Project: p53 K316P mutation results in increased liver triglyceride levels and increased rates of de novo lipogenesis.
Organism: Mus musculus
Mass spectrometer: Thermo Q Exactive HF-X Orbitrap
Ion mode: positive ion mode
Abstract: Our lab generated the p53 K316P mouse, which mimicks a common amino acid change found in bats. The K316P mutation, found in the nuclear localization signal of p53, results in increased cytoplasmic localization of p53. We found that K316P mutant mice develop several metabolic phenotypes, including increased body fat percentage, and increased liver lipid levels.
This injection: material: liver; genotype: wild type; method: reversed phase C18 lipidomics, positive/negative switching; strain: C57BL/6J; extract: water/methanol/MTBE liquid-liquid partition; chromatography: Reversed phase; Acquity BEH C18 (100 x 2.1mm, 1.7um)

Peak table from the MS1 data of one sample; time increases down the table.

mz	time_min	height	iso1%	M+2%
871.7157	14.79	8.8e6	-	-
934.8761	14.79	8.5e6	53	-
1013.9282	14.79	7.7e6	-	-
966.8485	14.79	6.8e6	-	-
1818.5727	14.79	6.8e6	-	-
1820.5805	14.79	4.9e6	-	-
341.3053	14.79	3.4e6	-	-
1795.4819	14.80	2.7e7	131	-
986.9098	14.80	1.9e7	71	-
949.7615	14.80	1.7e7	64	-
1794.4804	14.80	1.2e7	-	-
998.9103	14.80	1.1e7	-	-
983.8098	14.80	8.2e6	-	-
858.7933	14.80	7.9e6	-	-
931.7711	14.80	7.0e6	62	-
682.5854	14.80	7.0e6	-	-
1012.9261	14.80	6.9e6	-	-
626.5226	14.80	6.7e6	-	-
679.5673	14.80	6.4e6	-	-
822.7540	14.80	4.7e6	61	-
863.7458	14.80	3.1e6	-	-
547.4726	14.80	2.7e6	-	-
1151.9984	14.80	2.6e6	-	-
340.3940	14.80	2.2e6	-	-
957.7904	14.82	7.6e6	77	-
749.7370	14.82	5.2e6	-	-
649.5192	14.82	4.8e6	58	-
624.5070	14.82	3.3e6	-	-
1025.9316	14.82	3.0e6	-	-
1039.9490	14.82	2.7e6	-	-
921.7296	14.82	2.5e6	-	-
905.7558	14.84	1.7e7	60	-
643.5667	14.84	1.1e7	43	-
948.8028	14.84	1.0e7	-	-
645.5824	14.84	9.0e6	47	-
947.7995	14.84	7.9e6	-	-
951.8225	14.84	6.4e6	-	-
894.7535	14.84	5.9e6	-	-
976.7815	14.84	5.3e6	-	-
1780.5620	14.84	4.0e6	123	-
806.5695	14.84	3.2e6	-	-
760.5834	14.84	2.8e6	-	-
707.5970	14.84	2.7e6	-	-
783.5744	14.84	2.7e6	-	-
1806.5782	14.84	2.5e6	-	-
587.5403	14.87	2.4e7	45	-
860.8116	14.87	2.2e7	60	-
870.7564	14.87	1.9e7	45	-
869.7572	14.87	1.7e7	-	-
589.5198	14.87	1.3e7	47	-
1739.5112	14.87	1.2e7	-	-
865.7623	14.87	1.0e7	78	-
964.8386	14.87	9.2e6	-	-
911.7467	14.87	9.0e6	61	30
563.5041	14.87	7.9e6	43	-
615.5355	14.87	5.8e6	-	-
937.7637	14.87	5.2e6	84	-
1754.5405	14.87	4.9e6	136	89
843.7801	14.87	4.6e6	76	-
652.5376	14.87	4.5e6	-	-
1011.8362	14.87	4.2e6	77	-
597.4884	14.87	3.8e6	-	-
976.8337	14.87	3.5e6	-	-
535.5089	14.87	2.9e6	-	-
1451.9944	14.87	2.5e6	70	-
768.5553	14.87	2.4e6	-	-
1728.5258	14.87	2.3e6	-	-
996.8946	14.87	2.0e6	92	-
561.5247	14.89	2.5e7	47	-
838.7870	14.89	2.2e7	60	15
537.5243	14.89	1.8e7	46	-
985.8191	14.89	1.6e7	57	-
834.7925	14.89	1.3e7	57	-
1737.5143	14.89	1.2e7	-	-
896.8797	14.89	1.2e7	68	-
968.8644	14.89	1.1e7	58	-
839.7469	14.89	8.2e6	71	-
623.5034	14.89	6.2e6	-	-
946.7878	14.89	5.1e6	-	-
537.4888	14.89	4.0e6	37	-
1001.7911	14.89	3.6e6	-	-
914.8892	14.89	3.5e6	57	-
843.7412	14.89	2.7e6	-	-
927.7408	14.89	2.5e6	-	-
388.3940	14.89	1.7e6	-	-
886.8258	14.91	1.7e7	-	-
589.5557	14.91	1.5e7	-	-
846.7553	14.91	1.2e7	-	-
975.7777	14.91	8.3e6	-	-
903.7403	14.91	8.0e6	-	-
853.7297	14.91	7.8e6	63	-
878.7294	14.91	6.6e6	-	-
1126.9989	14.91	5.6e6	85	-
915.7779	14.91	5.5e6	-	-
992.8627	14.91	5.1e6	-	-
889.7625	14.91	4.9e6	-	-
892.7803	14.91	4.4e6	-	-
1038.9460	14.91	3.7e6	-	-
901.7281	14.91	3.5e6	-	-
1100.9797	14.91	3.3e6	-	-
